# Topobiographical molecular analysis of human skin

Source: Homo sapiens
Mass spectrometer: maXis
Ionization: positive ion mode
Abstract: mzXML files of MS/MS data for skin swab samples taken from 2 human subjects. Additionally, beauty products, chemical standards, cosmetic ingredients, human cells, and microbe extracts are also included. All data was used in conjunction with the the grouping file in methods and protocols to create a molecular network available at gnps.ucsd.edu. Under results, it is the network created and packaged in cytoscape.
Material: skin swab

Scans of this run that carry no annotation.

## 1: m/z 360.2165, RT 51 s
| m/z | rel. int. |
|---|---|
| 163.075 | 100 |
| 105.033 | 36 |
| 164.079 | 11 |
| 106.040 | 5 |
| 129.101 | 5 |
| 357.667 | 4 |
| 104.951 | 4 |
| 209.045 | 3 |
| 358.203 | 3 |
| 262.956 | 3 |

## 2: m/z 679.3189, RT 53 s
| m/z | rel. int. |
|---|---|
| 365.136 | 100 |
| 337.104 | 37 |
| 366.138 | 24 |
| 367.140 | 8 |
| 338.108 | 5 |
| 226.077 | 4 |
| 339.112 | 4 |
| 289.888 | 4 |
| 432.026 | 4 |
| 336.009 | 3 |

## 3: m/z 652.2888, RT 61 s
| m/z | rel. int. |
|---|---|
| 337.105 | 100 |
| 338.110 | 41 |
| 339.106 | 20 |
| 307.158 | 7 |
| 311.084 | 6 |
| 405.991 | 6 |
| 292.157 | 6 |
| 299.090 | 6 |
| 507.155 | 6 |
| 576.124 | 6 |

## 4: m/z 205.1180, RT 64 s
| m/z | rel. int. |
|---|---|
| 188.071 | 100 |
| 118.065 | 14 |
| 146.061 | 14 |
| 189.071 | 14 |
| 143.073 | 12 |
| 130.063 | 8 |
| 144.080 | 7 |
| 132.079 | 7 |
| 169.087 | 7 |
| 159.094 | 6 |

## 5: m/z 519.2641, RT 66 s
| m/z | rel. int. |
|---|---|
| 205.097 | 100 |
| 188.072 | 93 |
| 146.060 | 40 |
| 337.102 | 39 |
| 118.065 | 33 |
| 189.075 | 27 |
| 206.101 | 21 |
| 132.079 | 15 |
| 144.081 | 12 |
| 117.073 | 10 |

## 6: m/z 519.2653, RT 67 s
| m/z | rel. int. |
|---|---|
| 205.097 | 100 |
| 188.071 | 68 |
| 146.061 | 43 |
| 206.100 | 22 |
| 118.065 | 14 |
| 337.106 | 13 |
| 144.080 | 8 |
| 159.095 | 8 |
| 142.070 | 6 |
| 189.075 | 6 |

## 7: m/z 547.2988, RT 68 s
| m/z | rel. int. |
|---|---|
| 205.097 | 100 |
| 188.071 | 70 |
| 337.104 | 25 |
| 146.061 | 23 |
| 206.100 | 15 |
| 189.072 | 15 |
| 144.082 | 11 |
| 118.065 | 9 |
| 365.137 | 6 |
| 369.112 | 5 |

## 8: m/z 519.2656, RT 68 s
| m/z | rel. int. |
|---|---|
| 205.097 | 100 |
| 188.071 | 78 |
| 146.060 | 55 |
| 189.074 | 20 |
| 144.079 | 19 |
| 118.065 | 17 |
| 206.103 | 14 |
| 170.060 | 12 |
| 337.104 | 9 |
| 147.062 | 8 |

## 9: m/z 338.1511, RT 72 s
| m/z | rel. int. |
|---|---|
| 205.095 | 100 |
| 188.073 | 71 |
| 118.064 | 68 |
| 276.128 | 44 |
| 146.058 | 35 |
| 170.063 | 31 |
| 143.074 | 27 |
| 248.078 | 22 |
| 159.087 | 20 |
| 116.067 | 19 |

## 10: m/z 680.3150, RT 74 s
| m/z | rel. int. |
|---|---|
| 365.135 | 100 |
| 337.105 | 62 |
| 366.141 | 22 |
| 338.109 | 20 |
| 339.107 | 7 |
| 369.124 | 5 |
| 367.147 | 5 |
| 321.956 | 5 |
| 364.136 | 5 |
| 173.065 | 4 |

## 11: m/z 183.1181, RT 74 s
| m/z | rel. int. |
|---|---|
| 97.968 | 100 |
| 125.060 | 70 |
| 159.969 | 64 |
| 141.959 | 46 |
| 117.942 | 34 |
| 170.035 | 34 |
| 125.099 | 32 |
| 142.029 | 31 |
| 95.975 | 29 |
| 139.982 | 29 |

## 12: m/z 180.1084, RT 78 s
| m/z | rel. int. |
|---|---|
| 143.104 | 100 |
| 141.963 | 86 |
| 171.085 | 78 |
| 159.082 | 75 |
| 125.095 | 71 |
| 126.041 | 49 |
| 162.079 | 49 |
| 135.086 | 44 |
| 143.907 | 44 |
| 162.009 | 42 |

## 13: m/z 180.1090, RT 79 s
| m/z | rel. int. |
|---|---|
| 143.105 | 100 |
| 141.960 | 38 |
| 171.085 | 37 |
| 146.062 | 23 |
| 125.097 | 22 |
| 165.137 | 22 |
| 178.071 | 22 |
| 159.087 | 21 |
| 160.081 | 21 |
| 161.089 | 21 |

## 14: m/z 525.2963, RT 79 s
| m/z | rel. int. |
|---|---|
| 365.137 | 100 |
| 366.137 | 23 |
| 337.104 | 11 |
| 367.142 | 7 |
| 280.857 | 7 |
| 275.103 | 7 |
| 126.985 | 6 |
| 143.106 | 6 |
| 319.015 | 6 |
| 385.040 | 6 |

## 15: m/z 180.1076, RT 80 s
| m/z | rel. int. |
|---|---|
| 171.085 | 100 |
| 143.107 | 63 |
| 161.857 | 30 |
| 105.037 | 27 |
| 149.963 | 26 |
| 114.062 | 25 |
| 118.041 | 25 |
| 137.030 | 24 |
| 141.093 | 24 |
| 136.075 | 23 |

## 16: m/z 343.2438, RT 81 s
| m/z | rel. int. |
|---|---|
| 183.099 | 100 |
| 163.076 | 75 |
| 105.033 | 18 |
| 164.077 | 9 |
| 184.102 | 8 |
| 106.038 | 3 |

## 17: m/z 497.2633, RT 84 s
| m/z | rel. int. |
|---|---|
| 337.105 | 100 |
| 338.109 | 23 |
| 339.115 | 14 |
| 167.081 | 8 |
| 455.296 | 8 |
| 238.008 | 6 |
| 329.127 | 6 |
| 303.126 | 6 |
| 326.108 | 6 |
| 364.064 | 6 |

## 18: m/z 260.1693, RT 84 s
| m/z | rel. int. |
|---|---|
| 180.089 | 100 |
| 245.092 | 39 |
| 258.250 | 36 |
| 171.086 | 31 |
| 217.075 | 30 |
| 175.968 | 27 |
| 243.228 | 27 |
| 125.094 | 26 |
| 214.030 | 22 |
| 135.079 | 18 |

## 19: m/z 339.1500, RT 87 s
| m/z | rel. int. |
|---|---|
| 337.104 | 100 |
| 183.097 | 17 |
| 181.083 | 14 |
| 206.090 | 8 |
| 248.079 | 7 |
| 182.087 | 7 |
| 214.959 | 5 |
| 259.140 | 5 |
| 177.011 | 4 |
| 199.108 | 4 |

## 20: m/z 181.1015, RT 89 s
| m/z | rel. int. |
|---|---|
| 171.084 | 100 |
| 97.968 | 81 |
| 141.961 | 78 |
| 165.086 | 77 |
| 161.956 | 54 |
| 159.969 | 46 |
| 149.013 | 42 |
| 168.060 | 41 |
| 110.032 | 39 |
| 115.085 | 35 |

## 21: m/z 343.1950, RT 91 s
| m/z | rel. int. |
|---|---|
| 163.075 | 100 |
| 105.034 | 47 |
| 183.098 | 21 |
| 184.104 | 7 |
| 181.085 | 6 |
| 106.035 | 4 |
| 270.087 | 4 |
| 341.263 | 4 |
| 164.078 | 4 |
| 111.077 | 4 |

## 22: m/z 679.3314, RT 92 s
| m/z | rel. int. |
|---|---|
| 365.135 | 100 |
| 337.107 | 58 |
| 366.138 | 29 |
| 338.108 | 21 |
| 339.101 | 9 |
| 367.146 | 7 |
| 487.089 | 6 |
| 183.142 | 5 |
| 561.553 | 5 |
| 347.946 | 5 |

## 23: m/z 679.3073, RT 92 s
| m/z | rel. int. |
|---|---|
| 365.135 | 100 |
| 337.107 | 38 |
| 338.113 | 15 |
| 366.142 | 15 |
| 339.117 | 8 |
| 369.877 | 5 |
| 298.073 | 5 |
| 671.892 | 5 |
| 201.057 | 4 |
| 154.937 | 4 |

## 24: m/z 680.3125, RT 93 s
| m/z | rel. int. |
|---|---|
| 365.136 | 100 |
| 337.105 | 53 |
| 366.139 | 27 |
| 338.106 | 13 |
| 367.145 | 5 |
| 183.002 | 5 |
| 313.994 | 5 |
| 450.084 | 5 |
| 245.041 | 5 |
| 362.030 | 5 |

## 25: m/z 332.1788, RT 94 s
| m/z | rel. int. |
|---|---|
| 149.059 | 100 |
| 105.033 | 29 |
| 150.061 | 14 |
| 106.035 | 8 |
| 201.086 | 8 |
| 130.046 | 5 |
| 145.062 | 5 |
| 199.060 | 5 |
| 159.976 | 5 |
| 226.104 | 4 |

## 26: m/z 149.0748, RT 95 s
| m/z | rel. int. |
|---|---|
| 105.034 | 100 |
| 132.002 | 28 |
| 104.026 | 23 |
| 117.036 | 21 |
| 126.039 | 21 |
| 139.049 | 21 |
| 130.003 | 20 |
| 106.035 | 19 |
| 135.109 | 19 |
| 131.086 | 16 |

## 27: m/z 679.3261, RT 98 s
| m/z | rel. int. |
|---|---|
| 365.135 | 100 |
| 337.105 | 44 |
| 366.137 | 21 |
| 338.108 | 10 |
| 367.138 | 8 |
| 506.068 | 4 |
| 305.905 | 4 |
| 478.039 | 3 |
| 343.062 | 3 |
| 480.058 | 3 |

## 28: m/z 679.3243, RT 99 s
| m/z | rel. int. |
|---|---|
| 365.135 | 100 |
| 337.104 | 57 |
| 366.136 | 32 |
| 338.108 | 13 |
| 611.467 | 5 |
| 361.005 | 5 |
| 462.086 | 5 |
| 225.112 | 4 |
| 676.775 | 4 |
| 159.097 | 4 |

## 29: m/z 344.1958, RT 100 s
| m/z | rel. int. |
|---|---|
| 163.075 | 100 |
| 105.035 | 83 |
| 106.035 | 21 |
| 164.078 | 20 |
| 162.964 | 7 |
| 266.966 | 6 |
| 159.109 | 6 |
| 196.050 | 6 |
| 183.102 | 6 |
| 213.870 | 6 |

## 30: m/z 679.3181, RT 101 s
| m/z | rel. int. |
|---|---|
| 365.136 | 100 |
| 337.104 | 66 |
| 366.139 | 22 |
| 338.110 | 10 |
| 367.142 | 6 |
| 623.611 | 5 |
| 339.120 | 5 |
| 313.079 | 4 |
| 535.594 | 4 |
| 105.033 | 4 |

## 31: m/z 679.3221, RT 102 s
| m/z | rel. int. |
|---|---|
| 365.134 | 100 |
| 337.105 | 48 |
| 366.139 | 23 |
| 338.109 | 11 |
| 367.143 | 6 |
| 339.109 | 4 |
| 197.009 | 3 |
| 390.085 | 3 |
| 217.057 | 3 |
| 407.081 | 3 |

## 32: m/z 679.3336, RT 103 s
| m/z | rel. int. |
|---|---|
| 365.135 | 100 |
| 337.106 | 51 |
| 366.139 | 28 |
| 338.111 | 13 |
| 418.138 | 6 |
| 365.047 | 5 |
| 233.068 | 5 |
| 506.698 | 5 |
| 149.061 | 5 |
| 335.069 | 5 |

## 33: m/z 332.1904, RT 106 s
| m/z | rel. int. |
|---|---|
| 149.058 | 100 |
| 105.034 | 23 |
| 150.062 | 11 |
| 242.111 | 6 |
| 214.059 | 5 |
| 170.089 | 5 |
| 242.034 | 5 |
| 269.108 | 5 |
| 208.072 | 4 |
| 106.037 | 4 |

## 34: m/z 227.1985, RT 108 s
| m/z | rel. int. |
|---|---|
| 100.112 | 100 |
| 225.109 | 97 |
| 209.165 | 75 |
| 149.059 | 62 |
| 101.116 | 22 |
| 211.099 | 20 |
| 141.062 | 18 |
| 211.063 | 17 |
| 109.104 | 16 |
| 117.142 | 16 |

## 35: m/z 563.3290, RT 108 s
| m/z | rel. int. |
|---|---|
| 249.158 | 100 |
| 365.133 | 33 |
| 225.111 | 12 |
| 250.159 | 10 |
| 465.709 | 10 |
| 111.077 | 9 |
| 499.510 | 9 |
| 351.218 | 9 |
| 476.263 | 9 |
| 438.239 | 8 |

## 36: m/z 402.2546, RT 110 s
| m/z | rel. int. |
|---|---|
| 209.139 | 100 |
| 237.135 | 96 |
| 110.071 | 34 |
| 238.136 | 26 |
| 265.153 | 18 |
| 400.315 | 15 |
| 122.076 | 14 |
| 130.012 | 13 |
| 251.012 | 13 |
| 363.701 | 13 |

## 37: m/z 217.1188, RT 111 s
| m/z | rel. int. |
|---|---|
| 144.080 | 100 |
| 143.071 | 11 |
| 171.089 | 10 |
| 115.055 | 9 |
| 105.031 | 8 |
| 145.085 | 8 |
| 183.099 | 8 |
| 142.067 | 7 |
| 129.079 | 6 |
| 181.082 | 6 |

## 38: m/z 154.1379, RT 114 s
| m/z | rel. int. |
|---|---|
| 98.060 | 100 |
| 139.074 | 85 |
| 113.966 | 74 |
| 111.086 | 70 |
| 139.015 | 61 |
| 99.042 | 50 |
| 97.066 | 46 |
| 111.965 | 46 |
| 130.007 | 43 |
| 149.018 | 43 |

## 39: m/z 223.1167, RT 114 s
| m/z | rel. int. |
|---|---|
| 205.082 | 100 |
| 207.099 | 94 |
| 149.028 | 83 |
| 123.115 | 71 |
| 213.109 | 67 |
| 171.128 | 62 |
| 207.055 | 60 |
| 127.075 | 58 |
| 103.001 | 56 |
| 125.092 | 54 |

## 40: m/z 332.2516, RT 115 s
| m/z | rel. int. |
|---|---|
| 149.060 | 100 |
| 105.034 | 35 |
| 199.181 | 33 |
| 227.173 | 15 |
| 150.063 | 12 |
| 314.207 | 9 |
| 151.068 | 7 |
| 201.123 | 7 |
| 219.134 | 7 |
| 195.105 | 6 |

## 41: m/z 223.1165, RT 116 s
| m/z | rel. int. |
|---|---|
| 189.128 | 100 |
| 221.077 | 89 |
| 159.969 | 83 |
| 205.091 | 68 |
| 219.148 | 68 |
| 165.022 | 57 |
| 106.076 | 55 |
| 123.044 | 51 |
| 146.124 | 51 |
| 152.060 | 51 |

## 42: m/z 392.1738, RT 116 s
| m/z | rel. int. |
|---|---|
| 303.085 | 100 |
| 151.038 | 14 |
| 304.088 | 14 |
| 123.045 | 13 |
| 223.097 | 13 |
| 390.127 | 10 |
| 364.881 | 9 |
| 221.091 | 9 |
| 306.152 | 8 |
| 181.113 | 8 |

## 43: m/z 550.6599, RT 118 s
| m/z | rel. int. |
|---|---|
| 227.114 | 100 |
| 544.935 | 98 |
| 365.141 | 89 |
| 193.082 | 83 |
| 529.245 | 83 |
| 450.715 | 79 |
| 117.065 | 77 |
| 291.083 | 75 |
| 338.103 | 75 |
| 422.216 | 75 |

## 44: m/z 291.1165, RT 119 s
| m/z | rel. int. |
|---|---|
| 139.039 | 100 |
| 123.044 | 52 |
| 165.055 | 22 |
| 147.044 | 14 |
| 207.065 | 13 |
| 249.074 | 5 |
| 140.043 | 4 |
| 119.049 | 3 |
| 169.047 | 3 |
| 273.077 | 3 |

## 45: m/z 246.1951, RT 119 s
| m/z | rel. int. |
|---|---|
| 187.097 | 100 |
| 188.102 | 20 |
| 129.100 | 19 |
| 144.100 | 18 |
| 159.062 | 10 |
| 188.071 | 10 |
| 183.174 | 9 |
| 144.985 | 9 |
| 179.000 | 8 |
| 189.103 | 8 |

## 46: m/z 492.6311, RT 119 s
| m/z | rel. int. |
|---|---|
| 291.085 | 100 |
| 139.038 | 33 |
| 292.088 | 15 |
| 422.207 | 15 |
| 489.271 | 11 |
| 123.044 | 10 |
| 249.077 | 10 |
| 199.113 | 9 |
| 337.107 | 9 |
| 354.126 | 8 |

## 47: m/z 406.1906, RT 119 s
| m/z | rel. int. |
|---|---|
| 303.087 | 100 |
| 151.038 | 21 |
| 123.044 | 15 |
| 304.090 | 15 |
| 147.042 | 6 |
| 104.074 | 5 |
| 359.029 | 5 |
| 165.057 | 4 |
| 226.098 | 4 |
| 187.075 | 4 |

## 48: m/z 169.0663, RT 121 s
| m/z | rel. int. |
|---|---|
| 141.055 | 100 |
| 109.029 | 43 |
| 126.030 | 37 |
| 109.066 | 20 |
| 111.045 | 14 |
| 151.073 | 12 |
| 111.007 | 11 |
| 125.021 | 11 |
| 138.045 | 11 |
| 121.065 | 10 |

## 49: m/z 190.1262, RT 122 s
| m/z | rel. int. |
|---|---|
| 144.102 | 100 |
| 188.068 | 13 |
| 118.089 | 11 |
| 145.105 | 10 |
| 151.051 | 10 |
| 111.083 | 7 |
| 115.054 | 7 |
| 179.067 | 5 |
| 167.978 | 5 |
| 116.049 | 4 |

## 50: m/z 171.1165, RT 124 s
| m/z | rel. int. |
|---|---|
| 169.050 | 100 |
| 141.055 | 69 |
| 109.069 | 23 |
| 111.008 | 22 |
| 109.029 | 17 |
| 126.033 | 16 |
| 142.060 | 15 |
| 125.058 | 14 |
| 127.117 | 10 |
| 110.033 | 9 |

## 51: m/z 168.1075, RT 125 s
| m/z | rel. int. |
|---|---|
| 149.118 | 100 |
| 111.008 | 22 |
| 131.107 | 20 |
| 141.054 | 17 |
| 148.073 | 16 |
| 109.063 | 12 |
| 117.094 | 11 |
| 139.075 | 11 |
| 150.123 | 9 |
| 132.113 | 8 |

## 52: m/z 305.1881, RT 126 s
| m/z | rel. int. |
|---|---|
| 137.060 | 100 |
| 138.064 | 19 |
| 122.036 | 13 |
| 94.044 | 11 |
| 273.113 | 10 |
| 151.071 | 8 |
| 136.077 | 7 |
| 181.060 | 6 |
| 168.893 | 5 |
| 254.098 | 5 |

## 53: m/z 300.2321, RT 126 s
| m/z | rel. int. |
|---|---|
| 283.175 | 100 |
| 137.060 | 70 |
| 133.085 | 57 |
| 177.113 | 32 |
| 122.035 | 19 |
| 284.178 | 15 |
| 195.124 | 14 |
| 257.247 | 11 |
| 239.148 | 9 |
| 221.138 | 9 |

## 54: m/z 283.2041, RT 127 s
| m/z | rel. int. |
|---|---|
| 133.086 | 100 |
| 177.111 | 32 |
| 151.097 | 15 |
| 239.148 | 13 |
| 189.091 | 10 |
| 253.084 | 8 |
| 178.074 | 7 |
| 247.240 | 7 |
| 134.091 | 7 |
| 125.072 | 7 |

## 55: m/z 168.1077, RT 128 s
| m/z | rel. int. |
|---|---|
| 149.118 | 100 |
| 131.106 | 38 |
| 150.121 | 28 |
| 132.110 | 14 |
| 123.120 | 14 |
| 151.037 | 9 |
| 108.031 | 9 |
| 131.962 | 9 |
| 148.078 | 8 |
| 151.116 | 8 |

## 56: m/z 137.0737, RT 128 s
| m/z | rel. int. |
|---|---|
| 112.046 | 100 |
| 122.037 | 96 |
| 103.044 | 48 |
| 100.935 | 42 |
| 85.033 | 40 |
| 121.051 | 36 |
| 113.047 | 34 |
| 109.060 | 30 |
| 94.039 | 24 |

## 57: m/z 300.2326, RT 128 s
| m/z | rel. int. |
|---|---|
| 137.059 | 100 |
| 283.176 | 26 |
| 122.036 | 18 |
| 273.111 | 13 |
| 133.084 | 10 |
| 152.061 | 7 |
| 153.069 | 6 |
| 169.068 | 5 |
| 241.082 | 5 |
| 149.062 | 5 |

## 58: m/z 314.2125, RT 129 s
| m/z | rel. int. |
|---|---|
| 149.059 | 100 |
| 105.034 | 30 |
| 150.063 | 22 |
| 175.096 | 10 |
| 251.146 | 7 |
| 208.115 | 6 |
| 191.106 | 6 |
| 198.133 | 6 |
| 126.985 | 6 |
| 230.097 | 6 |

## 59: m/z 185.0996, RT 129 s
| m/z | rel. int. |
|---|---|
| 153.055 | 100 |
| 154.061 | 40 |
| 125.059 | 22 |
| 139.039 | 14 |
| 170.058 | 13 |
| 110.036 | 11 |
| 95.049 | 10 |
| 155.065 | 9 |
| 126.062 | 8 |
| 141.958 | 8 |

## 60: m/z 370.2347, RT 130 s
| m/z | rel. int. |
|---|---|
| 171.098 | 100 |
| 185.046 | 83 |
| 352.189 | 81 |
| 110.073 | 79 |
| 305.158 | 65 |
| 324.188 | 60 |
| 158.083 | 56 |
| 286.183 | 56 |
| 343.087 | 56 |
| 135.084 | 54 |

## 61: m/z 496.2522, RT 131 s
| m/z | rel. int. |
|---|---|
| 185.081 | 100 |
| 153.055 | 20 |
| 347.132 | 15 |
| 186.083 | 15 |
| 170.058 | 13 |
| 281.101 | 11 |
| 125.059 | 9 |
| 110.036 | 7 |
| 263.092 | 6 |
| 317.122 | 6 |

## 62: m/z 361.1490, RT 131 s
| m/z | rel. int. |
|---|---|
| 163.075 | 100 |
| 181.051 | 45 |
| 105.032 | 34 |
| 164.078 | 17 |
| 185.080 | 17 |
| 343.101 | 14 |
| 208.104 | 12 |
| 229.118 | 12 |
| 110.036 | 10 |
| 201.124 | 10 |

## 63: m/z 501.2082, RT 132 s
| m/z | rel. int. |
|---|---|
| 185.080 | 100 |
| 498.150 | 92 |
| 299.117 | 71 |
| 475.201 | 58 |
| 276.179 | 56 |
| 399.694 | 56 |
| 283.147 | 52 |
| 364.220 | 52 |
| 203.020 | 50 |
| 437.930 | 50 |

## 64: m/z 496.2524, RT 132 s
| m/z | rel. int. |
|---|---|
| 185.081 | 100 |
| 154.063 | 19 |
| 170.061 | 13 |
| 251.094 | 12 |
| 153.054 | 12 |
| 186.084 | 11 |
| 311.111 | 10 |
| 337.105 | 10 |
| 281.099 | 9 |
| 347.140 | 9 |

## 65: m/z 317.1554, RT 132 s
| m/z | rel. int. |
|---|---|
| 149.059 | 100 |
| 171.100 | 32 |
| 150.061 | 21 |
| 105.033 | 19 |
| 212.167 | 13 |
| 263.089 | 12 |
| 283.097 | 12 |
| 173.125 | 11 |
| 106.034 | 11 |
| 159.112 | 11 |

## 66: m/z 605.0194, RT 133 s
| m/z | rel. int. |
|---|---|
| 598.953 | 100 |
| 599.288 | 97 |
| 494.236 | 96 |
| 136.076 | 76 |
| 244.139 | 68 |
| 513.739 | 68 |
| 365.134 | 63 |
| 286.129 | 62 |
| 227.114 | 60 |
| 457.219 | 59 |

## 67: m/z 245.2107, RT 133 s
| m/z | rel. int. |
|---|---|
| 153.091 | 100 |
| 132.103 | 86 |
| 109.063 | 81 |
| 197.128 | 81 |
| 211.130 | 70 |
| 216.067 | 69 |
| 151.115 | 61 |
| 207.132 | 54 |
| 169.119 | 43 |
| 198.133 | 43 |

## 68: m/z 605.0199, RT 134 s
| m/z | rel. int. |
|---|---|
| 365.136 | 100 |
| 598.947 | 93 |
| 337.154 | 68 |
| 463.454 | 57 |
| 523.252 | 56 |
| 403.134 | 55 |
| 474.231 | 50 |
| 398.148 | 49 |
| 397.146 | 46 |
| 396.204 | 45 |

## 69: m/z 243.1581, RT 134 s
| m/z | rel. int. |
|---|---|
| 197.129 | 100 |
| 129.065 | 34 |
| 132.102 | 27 |
| 198.130 | 22 |
| 138.091 | 7 |
| 199.973 | 7 |
| 105.033 | 6 |
| 169.130 | 6 |
| 226.125 | 6 |
| 181.052 | 6 |

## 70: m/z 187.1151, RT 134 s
| m/z | rel. int. |
|---|---|
| 153.054 | 100 |
| 123.080 | 72 |
| 154.063 | 62 |
| 185.079 | 60 |
| 151.075 | 37 |
| 125.060 | 28 |
| 169.084 | 27 |
| 126.064 | 25 |
| 110.036 | 21 |
| 170.060 | 21 |

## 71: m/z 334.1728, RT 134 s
| m/z | rel. int. |
|---|---|
| 149.059 | 100 |
| 105.034 | 35 |
| 188.075 | 32 |
| 167.070 | 31 |
| 150.061 | 26 |
| 137.060 | 23 |
| 303.126 | 12 |
| 132.076 | 10 |
| 205.098 | 10 |
| 215.111 | 8 |

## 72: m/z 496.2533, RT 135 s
| m/z | rel. int. |
|---|---|
| 185.081 | 100 |
| 227.089 | 32 |
| 209.080 | 30 |
| 281.101 | 22 |
| 153.055 | 21 |
| 154.063 | 17 |
| 125.059 | 15 |
| 194.057 | 12 |
| 299.111 | 11 |
| 317.124 | 11 |

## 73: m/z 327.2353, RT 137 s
| m/z | rel. int. |
|---|---|
| 133.086 | 100 |
| 177.112 | 41 |
| 283.173 | 13 |
| 134.088 | 12 |
| 239.148 | 11 |
| 221.137 | 9 |
| 195.124 | 7 |
| 178.117 | 7 |
| 285.272 | 6 |
| 151.098 | 5 |

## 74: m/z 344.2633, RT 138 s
| m/z | rel. int. |
|---|---|
| 327.200 | 100 |
| 163.075 | 98 |
| 105.033 | 65 |
| 133.085 | 63 |
| 177.112 | 45 |
| 328.203 | 28 |
| 221.139 | 12 |
| 164.079 | 11 |
| 239.150 | 10 |
| 284.178 | 7 |

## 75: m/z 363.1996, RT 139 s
| m/z | rel. int. |
|---|---|
| 163.073 | 100 |
| 164.078 | 57 |
| 143.116 | 51 |
| 243.103 | 48 |
| 303.080 | 30 |
| 153.071 | 26 |
| 143.069 | 24 |
| 276.073 | 24 |
| 314.110 | 24 |
| 124.060 | 23 |

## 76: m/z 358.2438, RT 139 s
| m/z | rel. int. |
|---|---|
| 163.075 | 100 |
| 341.181 | 48 |
| 105.033 | 36 |
| 164.080 | 32 |
| 103.038 | 23 |
| 191.094 | 15 |
| 177.114 | 14 |
| 221.140 | 14 |
| 279.142 | 14 |
| 342.176 | 12 |

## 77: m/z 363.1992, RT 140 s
| m/z | rel. int. |
|---|---|
| 163.076 | 100 |
| 105.032 | 91 |
| 164.077 | 59 |
| 313.102 | 57 |
| 201.121 | 45 |
| 239.138 | 43 |
| 334.069 | 38 |
| 361.215 | 38 |
| 118.026 | 36 |
| 102.061 | 32 |

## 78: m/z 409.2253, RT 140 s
| m/z | rel. int. |
|---|---|
| 372.167 | 100 |
| 170.058 | 81 |
| 399.130 | 74 |
| 112.043 | 69 |
| 212.769 | 67 |
| 207.092 | 64 |
| 286.113 | 60 |
| 137.060 | 57 |
| 336.162 | 57 |
| 259.114 | 55 |

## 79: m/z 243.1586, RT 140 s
| m/z | rel. int. |
|---|---|
| 197.128 | 100 |
| 241.142 | 62 |
| 132.101 | 58 |
| 211.133 | 24 |
| 133.106 | 20 |
| 198.132 | 19 |
| 141.066 | 18 |
| 151.110 | 12 |
| 99.045 | 11 |
| 95.048 | 11 |

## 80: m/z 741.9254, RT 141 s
| m/z | rel. int. |
|---|---|
| 485.247 | 100 |
| 739.394 | 55 |
| 438.213 | 52 |
| 400.159 | 49 |
| 550.488 | 48 |
| 320.129 | 47 |
| 372.162 | 47 |
| 382.138 | 42 |
| 537.274 | 42 |
| 690.995 | 42 |

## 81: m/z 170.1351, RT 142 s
| m/z | rel. int. |
|---|---|
| 152.107 | 100 |
| 153.111 | 20 |
| 134.099 | 11 |
| 124.112 | 11 |
| 135.080 | 9 |
| 109.068 | 7 |
| 110.060 | 6 |
| 110.094 | 6 |
| 128.104 | 6 |
| 105.069 | 5 |

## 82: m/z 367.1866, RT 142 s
| m/z | rel. int. |
|---|---|
| 365.137 | 100 |
| 350.138 | 5 |
| 235.109 | 4 |
| 359.700 | 3 |
| 157.104 | 3 |
| 124.992 | 3 |
| 147.083 | 3 |
| 221.084 | 3 |
| 139.053 | 3 |
| 236.058 | 3 |

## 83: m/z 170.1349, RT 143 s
| m/z | rel. int. |
|---|---|
| 152.107 | 100 |
| 151.071 | 20 |
| 123.080 | 17 |
| 107.086 | 11 |
| 95.050 | 11 |
| 112.071 | 10 |
| 153.112 | 10 |
| 124.116 | 10 |
| 149.078 | 9 |
| 142.976 | 7 |

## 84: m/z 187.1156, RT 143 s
| m/z | rel. int. |
|---|---|
| 123.080 | 100 |
| 141.092 | 25 |
| 95.087 | 21 |
| 151.075 | 21 |
| 169.086 | 16 |
| 152.081 | 14 |
| 105.072 | 13 |
| 127.099 | 10 |
| 167.106 | 8 |
| 183.145 | 7 |

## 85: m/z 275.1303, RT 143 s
| m/z | rel. int. |
|---|---|
| 202.087 | 100 |
| 159.091 | 33 |
| 156.081 | 26 |
| 129.070 | 24 |
| 203.092 | 17 |
| 184.153 | 13 |
| 184.075 | 13 |
| 231.109 | 12 |
| 115.053 | 11 |
| 259.083 | 11 |

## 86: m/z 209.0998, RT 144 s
| m/z | rel. int. |
|---|---|
| 207.099 | 100 |
| 149.059 | 76 |
| 123.080 | 62 |
| 207.138 | 49 |
| 149.098 | 47 |
| 95.087 | 28 |
| 137.094 | 26 |
| 151.075 | 25 |
| 167.106 | 24 |
| 119.083 | 23 |

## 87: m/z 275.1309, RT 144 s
| m/z | rel. int. |
|---|---|
| 202.086 | 100 |
| 159.091 | 48 |
| 130.065 | 26 |
| 203.088 | 23 |
| 129.069 | 19 |
| 258.076 | 19 |
| 184.077 | 15 |
| 137.056 | 14 |
| 188.072 | 14 |
| 156.080 | 13 |

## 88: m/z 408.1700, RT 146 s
| m/z | rel. int. |
|---|---|
| 128.047 | 100 |
| 175.073 | 82 |
| 250.072 | 82 |
| 278.164 | 63 |
| 260.146 | 59 |
| 261.109 | 59 |
| 406.253 | 59 |
| 300.115 | 55 |
| 219.006 | 53 |
| 289.150 | 53 |

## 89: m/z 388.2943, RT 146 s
| m/z | rel. int. |
|---|---|
| 371.228 | 100 |
| 133.086 | 35 |
| 177.112 | 17 |
| 372.231 | 16 |
| 327.200 | 6 |
| 221.138 | 5 |
| 283.175 | 5 |
| 353.219 | 2 |
| 373.231 | 2 |
| 134.089 | 2 |

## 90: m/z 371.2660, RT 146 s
| m/z | rel. int. |
|---|---|
| 133.086 | 100 |
| 177.112 | 40 |
| 221.137 | 12 |
| 327.201 | 9 |
| 239.150 | 9 |
| 283.177 | 8 |
| 369.227 | 7 |
| 175.096 | 6 |
| 132.100 | 6 |
| 195.127 | 6 |

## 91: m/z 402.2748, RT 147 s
| m/z | rel. int. |
|---|---|
| 385.207 | 100 |
| 133.086 | 42 |
| 103.040 | 31 |
| 235.122 | 23 |
| 167.071 | 19 |
| 386.207 | 18 |
| 339.199 | 17 |
| 191.096 | 16 |
| 177.113 | 14 |
| 147.064 | 13 |

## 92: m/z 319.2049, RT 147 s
| m/z | rel. int. |
|---|---|
| 247.105 | 100 |
| 175.133 | 90 |
| 230.982 | 90 |
| 116.062 | 77 |
| 255.063 | 77 |
| 121.063 | 74 |
| 153.061 | 74 |
| 249.103 | 74 |
| 302.109 | 74 |
| 181.049 | 71 |

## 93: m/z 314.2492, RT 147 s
| m/z | rel. int. |
|---|---|
| 149.059 | 100 |
| 297.190 | 19 |
| 105.033 | 16 |
| 106.037 | 10 |
| 133.088 | 9 |
| 150.063 | 7 |
| 193.122 | 6 |
| 243.108 | 6 |
| 103.075 | 6 |
| 107.029 | 6 |

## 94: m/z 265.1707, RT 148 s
| m/z | rel. int. |
|---|---|
| 193.087 | 100 |
| 247.132 | 49 |
| 105.069 | 48 |
| 111.044 | 46 |
| 115.053 | 39 |
| 130.079 | 38 |
| 251.089 | 34 |
| 249.108 | 32 |
| 159.081 | 32 |
| 131.087 | 30 |

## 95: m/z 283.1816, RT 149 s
| m/z | rel. int. |
|---|---|
| 281.135 | 100 |
| 265.142 | 35 |
| 251.086 | 31 |
| 247.128 | 25 |
| 227.073 | 23 |
| 268.072 | 19 |
| 98.975 | 19 |
| 145.100 | 17 |
| 266.145 | 13 |
| 107.082 | 13 |

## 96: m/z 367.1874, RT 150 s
| m/z | rel. int. |
|---|---|
| 365.136 | 100 |
| 349.139 | 33 |
| 121.039 | 18 |
| 93.046 | 6 |
| 305.145 | 5 |
| 150.065 | 5 |
| 351.138 | 5 |
| 355.695 | 4 |
| 112.089 | 4 |
| 158.997 | 4 |

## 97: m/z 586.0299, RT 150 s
| m/z | rel. int. |
|---|---|
| 283.149 | 100 |
| 199.070 | 99 |
| 129.101 | 93 |
| 110.069 | 83 |
| 189.088 | 78 |
| 244.127 | 69 |
| 334.189 | 64 |
| 338.107 | 64 |
| 383.203 | 61 |
| 217.082 | 57 |

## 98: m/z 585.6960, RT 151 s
| m/z | rel. int. |
|---|---|
| 281.135 | 100 |
| 284.158 | 77 |
| 337.101 | 72 |
| 301.130 | 71 |
| 267.156 | 69 |
| 333.680 | 60 |
| 583.222 | 59 |
| 314.180 | 57 |
| 129.101 | 56 |
| 261.109 | 55 |

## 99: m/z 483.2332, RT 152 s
| m/z | rel. int. |
|---|---|
| 480.175 | 100 |
| 283.157 | 95 |
| 251.128 | 81 |
| 337.108 | 78 |
| 239.124 | 76 |
| 250.073 | 59 |
| 393.734 | 51 |
| 481.172 | 49 |
| 378.221 | 47 |
| 473.888 | 47 |

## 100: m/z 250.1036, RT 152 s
| m/z | rel. int. |
|---|---|
| 193.059 | 100 |
| 107.049 | 74 |
| 239.074 | 55 |
| 217.142 | 54 |
| 175.090 | 48 |
| 202.095 | 43 |
| 84.964 | 42 |
| 147.114 | 42 |
| 205.119 | 42 |
| 223.058 | 40 |
